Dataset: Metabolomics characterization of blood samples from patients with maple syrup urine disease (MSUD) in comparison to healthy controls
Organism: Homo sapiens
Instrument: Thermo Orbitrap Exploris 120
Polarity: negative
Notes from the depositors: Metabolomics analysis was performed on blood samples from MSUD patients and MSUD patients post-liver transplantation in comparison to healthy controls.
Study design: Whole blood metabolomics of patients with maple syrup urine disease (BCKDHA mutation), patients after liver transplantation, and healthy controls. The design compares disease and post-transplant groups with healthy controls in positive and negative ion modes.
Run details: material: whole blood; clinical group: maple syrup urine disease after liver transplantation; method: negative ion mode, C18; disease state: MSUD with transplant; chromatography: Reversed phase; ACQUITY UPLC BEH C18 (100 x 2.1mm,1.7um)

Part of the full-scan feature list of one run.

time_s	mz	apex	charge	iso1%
118	230.869	2.6e6	-	-
118	510.953	2.1e6	1	39
119	320.949	7.7e5	-	-
119	311.223	9.6e5	1	19
119	100.934	1.1e7	-	-
119	243.899	2.5e6	-	-
119	116.929	1.2e6	-	-
119	161.914	1.0e6	-	-
119	245.895	1.0e6	-	-
120	244.897	1.1e6	1	6
120	211.134	8.2e5	1	13
120	158.939	3.9e6	-	-
121	116.929	1.1e6	-	-
121	105.017	2.3e6	-	-
121	115.921	1.1e6	-	-
122	313.239	3.1e6	1	18
122	445.200	2.1e6	1	24
122	100.934	1.2e7	-	-
122	130.944	1.0e7	1	1
122	101.934	1.4e6	1	7
122	267.114	8.5e5	1	19
123	271.228	1.5e7	1	17
123	315.235	1.6e6	1	15
123	473.218	5.8e6	1	29
123	459.203	1.0e6	1	26
124	131.944	1.2e6	1	8
124	126.965	1.0e6	-	-
124	100.934	1.1e7	-	-
125	158.939	3.2e6	-	-
125	265.148	4.4e6	1	13
125	269.212	1.3e6	1	17
126	297.153	9.2e6	1	17
126	158.939	2.9e6	-	-
126	104.021	1.1e6	-	-
126	100.934	9.8e6	-	-
127	105.017	2.3e6	-	-
127	141.017	2.3e6	-	-
128	217.878	8.7e5	-	-
128	311.169	2.7e7	1	17
128	341.179	8.1e5	1	22
129	100.934	8.4e6	-	-
129	159.939	9.7e5	-	-
129	309.174	1.1e6	-	-
129	295.228	8.3e5	1	18
129	160.936	2.9e6	-	-
129	297.244	2.1e6	1	18
129	313.165	1.2e6	-	-
130	299.259	4.8e6	1	20
130	343.266	7.6e5	1	18
131	199.170	3.3e6	1	13
131	325.184	2.8e7	1	19
131	126.965	1.1e6	-	-
132	105.017	2.1e6	-	-
132	293.179	1.7e6	1	16
134	674.183	3.2e6	1	41
134	105.017	2.0e6	-	-
134	89.024	8.0e5	-	-
134	146.966	1.1e6	-	-
135	100.934	5.3e6	-	-
135	301.217	3.3e6	1	19
135	89.024	8.2e5	-	-
135	339.200	1.5e7	1	20
135	500.278	1.5e6	1	27
135	279.233	1.1e6	1	16
135	482.349	7.7e5	1	37
135	271.228	1.4e6	1	16
137	578.347	2.5e6	1	30
137	104.021	9.9e5	-	-
137	695.312	7.8e6	1	38
137	277.217	7.0e6	1	20
137	327.233	6.7e6	1	24
137	698.287	2.9e6	1	38
137	767.242	2.6e6	1	47
137	681.296	1.6e6	1	38
137	378.242	1.1e6	1	21
137	89.024	9.8e5	-	-
137	838.560	9.5e5	-	-
137	417.211	1.1e6	1	27
138	100.934	5.2e6	-	-
138	89.024	9.7e5	-	-
139	377.273	7.9e5	1	22
140	391.289	3.4e6	-	-
140	89.024	1.0e6	-	-
140	126.965	1.0e6	-	-
140	213.015	1.4e6	-	-
141	303.233	3.5e7	1	22
141	227.202	6.0e6	1	15
141	409.257	1.3e6	1	23
141	329.249	2.8e6	1	25
141	89.024	1.2e6	-	-
142	253.217	5.2e6	1	17
142	281.249	1.9e6	1	22
142	484.365	1.3e6	1	30
142	104.021	9.0e5	-	-
143	105.017	1.7e6	-	-
143	202.079	2.8e6	-	-
143	80.917	7.9e5	-	-
143	213.015	1.4e6	-	-
143	384.261	8.8e5	1	17
144	279.233	9.1e7	1	20
144	554.346	1.5e7	1	30
144	540.331	2.6e6	1	26
144	385.257	1.8e6	1	20
144	361.236	9.2e5	1	19
144	868.607	2.2e6	1	54
144	452.278	2.9e6	1	20
144	580.362	1.6e6	1	29
144	89.024	1.2e6	1	5
144	126.965	1.1e6	-	-
145	100.934	4.6e6	-	-
145	478.294	2.2e6	1	26
145	299.259	8.1e5	1	20
146	305.249	3.4e6	1	24
146	241.217	1.5e6	1	19
146	105.017	1.7e6	-	-
147	100.934	4.8e6	-	-
147	104.021	8.5e5	-	-
148	524.300	1.3e6	1	25
148	436.283	1.5e6	1	24
148	462.299	7.9e5	1	23
149	331.264	2.9e6	1	22
149	130.944	3.6e6	-	-
149	100.934	4.6e6	-	-
152	100.934	4.8e6	-	-
152	759.566	1.6e6	-	-
152	361.258	1.4e6	-	-
152	317.251	1.4e6	1	24
152	360.261	8.5e5	1	27
152	255.233	2.7e8	1	17
152	100.934	4.9e6	-	-
152	511.473	4.2e6	1	36
152	337.236	4.0e6	1	19
152	766.539	3.6e6	1	47
152	213.015	1.5e6	-	-
152	774.545	9.6e5	-	-
153	733.550	1.9e6	1	42
153	141.017	3.9e6	-	-
153	202.079	3.6e6	-	-
153	864.576	1.0e6	1	52
153	281.249	9.0e7	1	19
153	145.963	4.1e6	-	-
153	537.489	2.2e6	1	42
153	363.252	1.2e6	1	21
153	387.273	8.4e5	1	23
154	760.569	7.9e5	-	-
154	307.264	1.4e6	1	24
154	78.919	8.0e5	-	-
155	80.917	7.7e5	-	-
155	568.362	9.8e5	1	30
155	582.378	5.6e6	1	28
156	480.310	2.1e6	1	28
156	105.017	1.3e6	-	-
157	130.944	3.3e6	-	-
158	459.327	2.3e6	1	37
158	158.939	9.7e5	-	-
159	141.017	3.6e6	-	-
159	158.939	8.1e5	-	-
159	269.249	2.3e6	1	17
161	580.339	1.1e6	1	33
161	464.315	1.1e6	1	24
162	564.344	3.7e6	1	38
163	834.529	8.0e5	-	-
163	804.576	1.5e6	1	48
164	818.592	8.1e6	1	48
167	105.017	8.3e5	-	-
167	141.017	3.9e6	-	-
167	130.944	2.0e6	-	-
168	145.963	3.8e6	-	-
168	309.280	1.5e6	-	-
168	126.965	1.2e6	-	-
168	80.917	8.2e5	-	-
168	283.264	1.0e8	1	20
168	567.536	1.1e6	1	35
168	389.289	9.3e5	1	18
168	89.024	1.5e6	-	-
168	365.267	1.3e6	1	24
168	792.576	8.5e5	-	-
170	130.944	2.0e6	-	-
170	844.607	8.7e6	1	53
170	145.963	3.8e6	-	-
170	742.539	1.7e6	-	-
170	830.592	1.3e6	1	50
171	202.079	3.1e6	-	-
171	78.919	8.0e5	-	-
171	80.917	7.9e5	-	-
173	716.524	3.2e6	1	42
174	89.024	1.4e6	-	-
174	145.963	3.9e6	-	-
174	826.561	7.8e5	1	53
174	840.576	4.8e6	1	52
174	885.550	2.4e6	1	52
175	105.017	8.0e5	-	-
175	743.543	7.7e5	-	-
175	465.305	1.7e6	1	30
176	747.566	8.4e5	-	-
176	405.304	2.3e6	-	-
177	130.944	2.3e6	-	-
177	89.024	1.4e6	-	-
177	100.934	3.1e6	-	-
178	764.524	1.0e6	1	53
178	100.934	3.5e6	-	-
179	738.508	2.6e6	1	45
179	80.917	8.2e5	-	-
179	776.561	1.5e6	1	48
181	788.545	1.2e6	1	48
181	854.498	9.2e5	1	53
181	836.545	7.9e5	1	49
183	810.529	9.9e6	1	49
183	100.934	3.8e6	-	-
183	130.944	2.7e6	-	-
183	80.917	8.2e5	-	-
184	812.536	1.4e6	-	-
184	100.934	4.0e6	-	-
185	790.561	2.0e6	1	49
186	202.079	2.6e6	-	-
187	505.375	1.4e6	1	30
188	311.296	1.6e6	1	23
188	202.079	2.7e6	-	-
188	126.965	1.2e6	-	-
188	80.917	8.2e5	-	-
188	750.544	7.5e6	1	46
190	126.965	1.2e6	-	-
190	89.024	1.1e6	-	-
191	802.560	3.3e6	1	49
193	816.576	2.3e7	1	49
193	90.731	1.2e6	-	-
193	740.524	1.3e6	1	54
194	126.965	1.2e6	-	-
195	714.508	2.5e6	-	-
196	100.934	3.7e6	-	-
197	715.512	1.1e6	1	28
198	843.596	1.6e6	-	-
199	145.963	4.0e6	-	-
199	842.592	3.1e6	-	-
199	748.529	1.5e6	1	48
199	786.529	1.2e6	-	-
201	100.934	3.7e6	-	-
201	213.015	1.5e6	-	-
201	722.513	3.6e6	1	42
201	80.917	8.0e5	-	-
202	130.944	2.6e6	1	1
203	787.597	1.0e6	1	49
203	748.569	9.1e5	-	-
204	100.934	4.0e6	-	-
204	761.581	1.4e7	1	45
204	145.963	4.0e6	-	-
206	100.934	3.9e6	-	-
206	747.566	2.0e6	-	-
206	764.557	7.7e5	-	-
206	700.529	9.6e5	1	43
206	141.017	5.4e6	-	-
206	126.965	1.3e6	-	-
208	812.545	1.0e6	-	-
209	100.934	4.1e6	-	-
209	202.079	2.6e6	-	-
210	786.508	1.1e6	1	47
210	100.934	4.2e6	-	-
210	832.514	1.1e6	1	55
211	145.963	4.1e6	-	-
212	130.944	3.0e6	-	-
212	673.482	1.6e6	1	41
212	141.017	5.3e6	-	-
213	80.917	7.7e5	-	-
213	213.015	1.5e6	-	-
214	127.001	8.2e5	-	-
214	145.963	3.8e6	-	-
215	100.934	4.5e6	-	-
216	100.934	4.7e6	-	-
216	130.944	3.3e6	-	-
216	158.939	1.0e6	-	-
216	105.017	2.1e6	-	-
216	89.024	1.6e6	-	-
216	100.934	4.9e6	-	-
217	146.966	1.1e6	-	-
218	219.027	2.0e6	1	2
218	202.079	2.4e6	-	-
218	158.939	1.9e6	1	3
218	203.035	1.3e6	1	4
218	202.038	9.4e5	1	4
218	104.021	2.5e6	-	-
218	160.936	2.5e6	-	-
218	126.965	1.2e6	-	-
218	159.939	8.1e5	-	-
219	105.017	5.0e6	-	-
219	145.963	3.8e6	-	-
219	217.035	1.8e6	-	-
219	218.031	4.0e6	-	-
219	219.027	3.0e6	-	-
219	262.038	2.6e6	-	-
219	261.042	1.7e6	-	-
219	263.034	1.7e6	-	-
219	105.017	5.2e6	-	-
219	158.939	1.6e6	-	-
219	141.017	3.2e6	-	-
220	100.934	2.3e6	-	-
220	238.892	1.2e6	-	-
220	96.960	7.9e5	-	-
221	100.934	2.3e6	-	-
222	100.934	2.0e6	-	-
222	160.936	1.7e6	-	-
225	145.963	3.4e6	-	-
226	202.079	2.0e6	-	-
226	160.936	1.4e6	-	-
226	100.934	1.1e6	-	-
230	160.936	1.3e6	-	-
232	160.936	1.3e6	-	-
233	160.936	1.4e6	-	-
235	126.965	1.1e6	-	-
235	116.929	9.1e5	-	-
235	145.963	3.6e6	-	-
235	160.936	1.4e6	-	-
240	126.965	1.1e6	-	-
240	116.929	1.1e6	-	-
243	116.929	1.1e6	-	-
245	160.936	1.1e6	-	-
247	126.965	1.1e6	-	-
247	202.079	2.1e6	-	-
247	116.929	1.1e6	-	-
247	141.017	9.2e5	-	-
248	160.936	1.1e6	-	-
250	116.929	1.2e6	-	-
251	160.936	1.1e6	-	-
252	145.963	3.7e6	-	-
253	160.936	1.1e6	-	-
254	116.929	1.3e6	-	-
254	160.936	1.1e6	-	-
255	202.079	2.1e6	-	-
257	145.963	3.8e6	-	-
258	116.929	1.4e6	-	-
259	160.936	1.1e6	-	-
260	202.079	2.1e6	-	-
261	145.963	3.6e6	-	-
261	116.929	1.5e6	-	-
261	141.017	7.8e5	-	-
261	160.936	1.1e6	1	1
263	116.929	1.5e6	-	-
263	145.963	3.8e6	-	-
265	145.963	3.7e6	-	-
265	126.965	1.1e6	-	-
265	160.936	1.1e6	-	-
265	202.079	2.1e6	-	-
266	116.929	1.7e6	-	-
267	126.965	1.2e6	-	-
268	145.963	3.8e6	-	-
268	202.079	2.1e6	-	-
268	116.929	1.9e6	-	-
268	234.976	1.7e6	-	-
269	160.936	1.1e6	-	-
270	145.963	3.8e6	-	-
270	234.976	1.8e6	-	-
271	160.936	1.1e6	-	-
272	145.963	3.8e6	-	-
272	234.976	2.1e6	-	-
273	202.079	2.2e6	-	-
273	116.929	2.0e6	1	0
273	236.971	8.6e5	-	-
274	217.003	8.6e5	-	-
275	145.963	3.8e6	-	-
275	126.965	1.2e6	-	-
276	116.929	2.1e6	-	-
276	236.971	9.5e5	-	-
276	145.963	3.8e6	-	-
276	160.936	1.1e6	-	-
277	234.976	2.7e6	-	-
277	116.929	2.1e6	-	-
278	202.079	2.2e6	-	-
279	126.965	1.2e6	-	-
280	202.079	2.3e6	-	-
280	160.936	1.2e6	-	-
282	116.929	2.3e6	-	-
282	145.963	3.9e6	-	-
282	234.976	2.9e6	-	-
285	234.976	3.2e6	-	-
286	126.965	1.2e6	-	-
287	234.976	3.2e6	-	-
289	145.963	3.9e6	-	-
289	234.976	3.4e6	-	-
289	236.971	1.3e6	-	-
290	116.929	2.3e6	-	-
290	202.079	2.3e6	-	-
290	145.963	4.0e6	-	-
291	234.976	3.5e6	-	-
292	160.936	1.2e6	-	-
292	234.976	3.6e6	-	-
293	236.971	1.4e6	-	-
293	116.929	2.5e6	-	-
294	126.965	1.2e6	-	-
294	234.976	3.6e6	-	-
295	145.963	3.9e6	-	-
295	236.971	1.4e6	-	-
295	126.965	1.2e6	-	-
296	160.936	1.1e6	-	-
296	126.965	1.2e6	-	-
297	236.971	1.5e6	-	-
297	234.976	3.8e6	-	-
298	116.929	2.4e6	-	-
298	116.929	2.6e6	-	-
300	145.963	4.0e6	-	-
